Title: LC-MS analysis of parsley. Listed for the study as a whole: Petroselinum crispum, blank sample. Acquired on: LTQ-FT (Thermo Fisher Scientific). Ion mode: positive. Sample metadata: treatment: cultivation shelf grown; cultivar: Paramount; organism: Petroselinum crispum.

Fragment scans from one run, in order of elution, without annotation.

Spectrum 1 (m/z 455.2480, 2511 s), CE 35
dominant (over 50%): m/z 143.0387 / 411.2618 / 437.2609
intermediate (15 to 50%): m/z 323.0950 / 435.7775
minor (up to 15%): m/z 143.9471 / 161.0031 / 189.1854 / 190.8532 / 275.2167 / 289.1964 / 291.1831 / 293.2924 / 304.3477 / 315.1120 / 316.1908 / 322.1568 / 329.2885 / 384.1988 / 393.2299 / 397.2908 / 408.6509 / 413.3636 / 428.3618 / 438.1930 / 439.7608 / 443.4452 / 446.0997

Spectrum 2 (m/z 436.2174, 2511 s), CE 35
dominant (over 50%): m/z 383.0749 / 401.1746
intermediate (15 to 50%): m/z 135.1294 / 137.0954 / 265.0278 / 400.4939
minor (up to 15%): m/z 248.8820 / 273.0929 / 365.0711 / 417.1895 / 418.3277 / 419.2754

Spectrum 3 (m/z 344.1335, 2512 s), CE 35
dominant (over 50%): m/z 326.7348
intermediate (15 to 50%): m/z 165.0441
minor (up to 15%): m/z 325.9168

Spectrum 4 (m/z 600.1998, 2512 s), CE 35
dominant (over 50%): m/z 563.2369 / 581.1171
intermediate (15 to 50%): m/z 461.1384
minor (up to 15%): m/z 479.1559 / 515.2180 / 527.1644 / 545.2186

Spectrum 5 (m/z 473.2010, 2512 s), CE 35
dominant (over 50%): m/z 207.0337 / 429.1955
intermediate (15 to 50%): m/z 248.9112 / 260.9324 / 320.9334 / 454.3388 / 455.1032 / 456.0760
minor (up to 15%): m/z 149.0123 / 161.1743 / 189.1039 / 225.1116 / 231.0312 / 294.2598 / 324.0738 / 369.1474 / 383.3783 / 387.1664 / 412.9868 / 421.3713 / 434.8247 / 436.2188 / 437.1356

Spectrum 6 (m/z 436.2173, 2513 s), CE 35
dominant (over 50%): m/z 383.1558 / 401.0599
intermediate (15 to 50%): m/z 135.0889 / 137.0583 / 248.9152 / 265.0519 / 272.9115 / 400.2012 / 418.2519
minor (up to 15%): m/z 211.1535 / 229.0397 / 255.1664 / 274.0865 / 365.1589 / 390.3022 / 391.1399 / 417.2159 / 419.0917

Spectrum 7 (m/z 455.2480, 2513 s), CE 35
dominant (over 50%): m/z 143.0431 / 436.2430 / 437.1902
intermediate (15 to 50%): m/z 411.2849
minor (up to 15%): m/z 145.0553 / 189.1628 / 191.2121 / 207.2162 / 275.2551 / 285.1011 / 286.1918 / 289.2766 / 291.1330 / 293.2554 / 322.2958 / 323.1153 / 369.1292 / 390.7814 / 392.9444 / 409.2175 / 410.2812 / 419.3733 / 438.1884

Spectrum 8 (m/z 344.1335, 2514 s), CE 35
dominant (over 50%): m/z 326.7316
intermediate (15 to 50%): m/z 164.9437
minor (up to 15%): m/z 325.9314

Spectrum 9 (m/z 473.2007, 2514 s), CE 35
dominant (over 50%): m/z 207.1477 / 429.1107 / 454.4490 / 456.1949
intermediate (15 to 50%): m/z 248.9674 / 294.3062 / 321.0464 / 455.2310
minor (up to 15%): m/z 149.1390 / 189.1877 / 225.1497 / 230.9815 / 261.0247 / 367.2314 / 383.3534 / 387.1832 / 413.0870 / 419.3216 / 434.9875 / 436.2915 / 437.1022

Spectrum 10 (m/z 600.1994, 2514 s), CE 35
dominant (over 50%): m/z 563.1752 / 581.1070
intermediate (15 to 50%): m/z 461.1341
minor (up to 15%): m/z 479.1754 / 527.1835 / 545.1672 / 564.2887 / 582.0662

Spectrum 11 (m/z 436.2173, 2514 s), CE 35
dominant (over 50%): m/z 383.2456 / 401.0012
intermediate (15 to 50%): m/z 135.1453 / 137.0702 / 265.0028
minor (up to 15%): m/z 211.1049 / 249.0871 / 273.1579 / 274.1924 / 365.0401 / 390.9667 / 417.2289 / 418.2066 / 419.1375

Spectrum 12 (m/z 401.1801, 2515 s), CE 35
dominant (over 50%): m/z 383.1666
minor (up to 15%): m/z 365.2985

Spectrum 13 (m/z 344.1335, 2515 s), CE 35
dominant (over 50%): m/z 326.7420
intermediate (15 to 50%): m/z 164.9810
minor (up to 15%): m/z 162.8939 / 223.1284 / 325.7518

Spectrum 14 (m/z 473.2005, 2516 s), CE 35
dominant (over 50%): m/z 207.1520 / 456.1313
intermediate (15 to 50%): m/z 294.1245 / 320.9353 / 429.1704 / 454.1218 / 455.0114
minor (up to 15%): m/z 149.1018 / 189.1620 / 225.1469 / 231.0444 / 249.0061 / 260.8902 / 324.1353 / 387.1946 / 436.3957 / 437.1624

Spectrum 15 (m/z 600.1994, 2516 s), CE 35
dominant (over 50%): m/z 563.1997 / 581.1406
minor (up to 15%): m/z 461.1566 / 479.1267 / 527.1796 / 545.1552 / 564.2063 / 582.1325

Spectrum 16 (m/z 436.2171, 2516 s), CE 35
dominant (over 50%): m/z 383.0801 / 401.1260
intermediate (15 to 50%): m/z 135.0759 / 137.0410 / 248.9176 / 265.0244 / 400.4415 / 417.2197
minor (up to 15%): m/z 211.1636 / 231.1410 / 247.0358 / 271.0898 / 273.0951 / 274.1120 / 365.1342 / 391.2113 / 399.0750 / 418.1873 / 418.9858

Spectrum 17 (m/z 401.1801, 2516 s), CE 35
dominant (over 50%): m/z 383.2126
minor (up to 15%): m/z 365.2542

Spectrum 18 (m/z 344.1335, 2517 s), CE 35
dominant (over 50%): m/z 326.7654
intermediate (15 to 50%): m/z 165.0572 / 325.9384
minor (up to 15%): m/z 162.8686 / 223.0567

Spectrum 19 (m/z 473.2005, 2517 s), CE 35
dominant (over 50%): m/z 207.1533 / 456.0561
intermediate (15 to 50%): m/z 249.0381 / 294.1235 / 429.2469 / 454.2161 / 455.0604
minor (up to 15%): m/z 149.0359 / 189.0845 / 204.2116 / 225.1203 / 231.1245 / 260.9740 / 320.3872 / 321.1256 / 324.1232 / 387.0192 / 413.2050 / 436.5188 / 437.3630

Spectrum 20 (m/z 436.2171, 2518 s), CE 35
dominant (over 50%): m/z 383.2322 / 401.1318
intermediate (15 to 50%): m/z 135.0635 / 137.0229 / 248.9263 / 265.0007 / 391.2069 / 417.1775 / 418.2054
minor (up to 15%): m/z 211.1253 / 226.9499 / 257.1431 / 271.0851 / 273.1648 / 274.1528 / 365.2339 / 392.3146 / 399.3186 / 400.0913 / 419.0440

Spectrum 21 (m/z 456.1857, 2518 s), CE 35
dominant (over 50%): m/z 204.0759 / 294.1946
intermediate (15 to 50%): m/z 324.2341 / 438.2375
minor (up to 15%): m/z 142.9829 / 186.0450 / 276.2351 / 306.1579 / 308.1257 / 336.1386 / 366.1522 / 411.2885 / 437.3311

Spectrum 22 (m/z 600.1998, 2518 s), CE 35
dominant (over 50%): m/z 563.1855 / 581.1125
minor (up to 15%): m/z 461.1707 / 479.0865 / 527.2540 / 545.1904 / 564.2199 / 582.1169

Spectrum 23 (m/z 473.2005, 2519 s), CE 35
dominant (over 50%): m/z 207.0937 / 456.0318
intermediate (15 to 50%): m/z 294.0798 / 429.1597 / 454.2187 / 454.9766
minor (up to 15%): m/z 149.0392 / 189.1406 / 204.0960 / 225.0927 / 230.9467 / 249.0740 / 260.8697 / 320.9240 / 324.2015 / 387.1053 / 413.1351 / 436.3537 / 437.1410

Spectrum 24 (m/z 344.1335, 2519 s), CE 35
dominant (over 50%): m/z 326.9025
intermediate (15 to 50%): m/z 165.0366 / 223.1490 / 326.0988
minor (up to 15%): m/z 162.8227

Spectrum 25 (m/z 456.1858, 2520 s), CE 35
dominant (over 50%): m/z 294.1325
intermediate (15 to 50%): m/z 204.0710 / 438.2142
minor (up to 15%): m/z 143.0985 / 186.1453 / 276.2145 / 306.1493 / 308.1167 / 324.2199 / 336.2482 / 366.1612 / 411.2437 / 437.2368

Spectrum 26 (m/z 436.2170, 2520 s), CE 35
dominant (over 50%): m/z 383.0147 / 400.9521
intermediate (15 to 50%): m/z 135.0259 / 137.1472 / 248.8796 / 264.9737 / 273.2213 / 391.1535 / 417.2882 / 418.2762
minor (up to 15%): m/z 153.0503 / 187.0146 / 211.1080 / 227.1164 / 257.0082 / 270.9855 / 274.1717 / 304.1848 / 365.1744 / 392.2972 / 419.2804

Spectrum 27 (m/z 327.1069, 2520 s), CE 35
dominant (over 50%): m/z 270.2161
intermediate (15 to 50%): m/z 165.0908 / 215.0639 / 229.1234 / 233.0946 / 269.2981 / 280.1504 / 295.0945 / 299.3622 / 309.2643
minor (up to 15%): m/z 132.9881 / 137.0194 / 146.8427 / 152.9550 / 177.0963 / 183.0850 / 214.2692 / 216.1305 / 227.7658 / 249.2130 / 250.9772 / 262.1866 / 268.0637 / 281.2799 / 282.0125 / 283.3067 / 285.2389 / 291.0542

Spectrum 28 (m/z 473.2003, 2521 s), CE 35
dominant (over 50%): m/z 207.0692 / 456.0782
intermediate (15 to 50%): m/z 294.0463 / 429.1947 / 454.3045 / 455.1766
minor (up to 15%): m/z 149.1287 / 161.1717 / 189.1770 / 204.1505 / 225.0323 / 230.9567 / 248.9611 / 260.9004 / 320.8657 / 324.0528 / 387.1172 / 436.2602 / 437.0792

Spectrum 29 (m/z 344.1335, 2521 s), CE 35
dominant (over 50%): m/z 223.0608 / 326.8153
intermediate (15 to 50%): m/z 164.9957 / 326.1434
minor (up to 15%): m/z 162.9923 / 255.0137

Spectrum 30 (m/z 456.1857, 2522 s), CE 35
dominant (over 50%): m/z 204.1231 / 294.1009
intermediate (15 to 50%): m/z 438.2200
minor (up to 15%): m/z 143.0407 / 186.1104 / 276.2014 / 306.2118 / 308.0999 / 324.0792 / 336.2243 / 366.1669 / 411.2402 / 437.3403

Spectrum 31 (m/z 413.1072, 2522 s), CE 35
dominant (over 50%): m/z 394.2062 / 395.1520
minor (up to 15%): m/z 230.8831 / 232.8309 / 251.1652 / 330.8728 / 350.2086 / 366.2440 / 367.1866 / 369.1862 / 376.0694 / 377.1334 / 396.3716 / 403.4603

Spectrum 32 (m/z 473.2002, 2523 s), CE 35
dominant (over 50%): m/z 207.0811 / 456.1862
intermediate (15 to 50%): m/z 294.1391 / 429.1217 / 454.3970 / 455.1316
minor (up to 15%): m/z 149.0977 / 189.2108 / 204.1269 / 225.0454 / 230.9635 / 249.0362 / 320.8766 / 324.0808 / 436.9490 / 453.7126

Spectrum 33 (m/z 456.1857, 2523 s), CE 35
dominant (over 50%): m/z 204.1381 / 294.1108
intermediate (15 to 50%): m/z 438.2971
minor (up to 15%): m/z 143.0808 / 186.1484 / 276.2652 / 306.1529 / 308.1014 / 324.0794 / 336.0748 / 366.1129 / 411.1569 / 437.4155

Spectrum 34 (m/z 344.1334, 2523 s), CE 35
dominant (over 50%): m/z 223.0767 / 326.6675
intermediate (15 to 50%): m/z 165.0293
minor (up to 15%): m/z 255.0369 / 325.3666

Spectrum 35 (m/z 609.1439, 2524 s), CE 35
dominant (over 50%): m/z 271.0762
minor (up to 15%): m/z 433.1554

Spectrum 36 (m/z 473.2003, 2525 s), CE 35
dominant (over 50%): m/z 207.0691 / 455.2666 / 456.1081
intermediate (15 to 50%): m/z 294.0578 / 429.2029 / 454.3766
minor (up to 15%): m/z 148.9952 / 189.1237 / 204.0576 / 225.1369 / 231.0384 / 248.9728 / 260.9437 / 321.0204 / 324.1577 / 387.1622 / 437.2563 / 453.7174

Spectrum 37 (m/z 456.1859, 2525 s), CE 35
dominant (over 50%): m/z 204.1516 / 294.1349
intermediate (15 to 50%): m/z 324.0726 / 438.2975
minor (up to 15%): m/z 143.0550 / 186.1207 / 276.2191 / 306.1594 / 308.1470 / 336.1970 / 366.1371 / 411.1994 / 437.3405

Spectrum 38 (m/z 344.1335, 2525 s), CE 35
dominant (over 50%): m/z 223.1047
intermediate (15 to 50%): m/z 326.7057
minor (up to 15%): m/z 165.0435 / 255.1633 / 325.3045 / 325.9860

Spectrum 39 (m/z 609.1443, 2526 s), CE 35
dominant (over 50%): m/z 271.0926
minor (up to 15%): m/z 433.1048

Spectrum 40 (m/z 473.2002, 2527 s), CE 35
dominant (over 50%): m/z 207.1477 / 456.1510
intermediate (15 to 50%): m/z 294.1351 / 429.1668 / 454.2680 / 455.0468
minor (up to 15%): m/z 149.0616 / 161.0216 / 189.0659 / 204.0961 / 225.1902 / 230.9890 / 248.9872 / 321.1138 / 324.1072 / 387.2444 / 413.0143 / 436.4812 / 437.2811

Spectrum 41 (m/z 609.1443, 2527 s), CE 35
dominant (over 50%): m/z 271.1233
minor (up to 15%): m/z 433.1226

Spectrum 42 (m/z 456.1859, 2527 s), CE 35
dominant (over 50%): m/z 204.0952 / 294.1306
intermediate (15 to 50%): m/z 366.0838 / 438.2419
minor (up to 15%): m/z 186.1068 / 276.2145 / 306.2166 / 308.1923 / 324.1496 / 336.1165 / 411.2003

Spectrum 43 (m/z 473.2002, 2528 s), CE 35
dominant (over 50%): m/z 207.0801 / 455.3683 / 456.2370
intermediate (15 to 50%): m/z 294.0966 / 429.3200 / 454.3682
minor (up to 15%): m/z 149.0755 / 161.0642 / 189.0801 / 204.0930 / 225.0789 / 230.9884 / 249.0745 / 320.8119 / 324.0424 / 427.1904 / 436.5308 / 437.2213

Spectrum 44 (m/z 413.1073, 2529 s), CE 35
dominant (over 50%): m/z 394.2180 / 395.2038
intermediate (15 to 50%): m/z 295.1183
minor (up to 15%): m/z 215.0365 / 232.9948 / 248.9440 / 251.2592 / 259.0024 / 287.1801 / 321.3477 / 330.0327 / 331.1523 / 367.1361 / 369.4089 / 376.1450 / 377.2191 / 382.1796 / 403.3650

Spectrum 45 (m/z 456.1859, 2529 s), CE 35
dominant (over 50%): m/z 294.1215
intermediate (15 to 50%): m/z 204.0559 / 438.2654
minor (up to 15%): m/z 143.1227 / 186.1722 / 273.1747 / 276.0558 / 291.0325 / 306.1448 / 308.1112 / 324.0341 / 336.2161 / 366.2175 / 411.2204 / 437.2689

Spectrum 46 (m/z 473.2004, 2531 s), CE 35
dominant (over 50%): m/z 207.1129 / 456.1121
intermediate (15 to 50%): m/z 294.1002 / 429.2793 / 454.4557 / 455.3532
minor (up to 15%): m/z 149.1104 / 189.1796 / 225.1257 / 249.0053 / 320.9970 / 324.2045 / 387.0731 / 427.2167 / 428.4313 / 436.3565 / 437.1695 / 453.6757 / 463.8256

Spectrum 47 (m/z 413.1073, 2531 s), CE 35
dominant (over 50%): m/z 394.2138 / 395.1866
intermediate (15 to 50%): m/z 294.9049 / 369.3033
minor (up to 15%): m/z 147.0407 / 230.9742 / 233.0895 / 248.8176 / 250.9960 / 259.2137 / 273.2866 / 274.9334 / 287.0984 / 289.2039 / 331.3267 / 332.2927 / 350.2311 / 352.7227 / 367.0928 / 368.3205 / 371.1767 / 377.2594 / 396.0204 / 398.2886 / 403.4107 / 404.4223

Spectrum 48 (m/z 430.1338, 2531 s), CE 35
dominant (over 50%): m/z 230.9042 / 248.8358 / 394.8841 / 412.6540
intermediate (15 to 50%): m/z 376.8927
minor (up to 15%): m/z 127.0009 / 145.0232 / 189.0552 / 255.0401 / 273.0911 / 359.1104 / 376.1231 / 385.1964 / 411.1185 / 411.8860

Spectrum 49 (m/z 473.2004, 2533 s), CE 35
dominant (over 50%): m/z 207.1260 / 454.5099 / 456.0737
intermediate (15 to 50%): m/z 189.0720 / 294.2133 / 429.1455 / 455.3465
minor (up to 15%): m/z 149.0960 / 161.1710 / 204.0267 / 225.0189 / 231.0564 / 248.8768 / 305.0412 / 311.2696 / 315.2097 / 320.9214 / 387.2359 / 412.3857 / 413.1736 / 427.2482 / 436.4444 / 437.1656 / 453.8203 / 464.3326

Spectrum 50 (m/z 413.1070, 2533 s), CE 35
dominant (over 50%): m/z 394.2002 / 395.2474
intermediate (15 to 50%): m/z 287.1331 / 294.9491 / 367.2087 / 369.2553
minor (up to 15%): m/z 231.1325 / 245.0770 / 249.0701 / 251.2800 / 313.1074 / 330.3085 / 331.1981 / 350.3163 / 366.3904 / 376.3463 / 377.2261 / 385.2919 / 389.3611

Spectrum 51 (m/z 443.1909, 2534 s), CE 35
dominant (over 50%): m/z 263.0155
intermediate (15 to 50%): m/z 233.0213 / 313.2001 / 425.0917
minor (up to 15%): m/z 135.0907 / 215.1795 / 245.1647 / 280.1606 / 280.8923 / 397.0998 / 424.3326
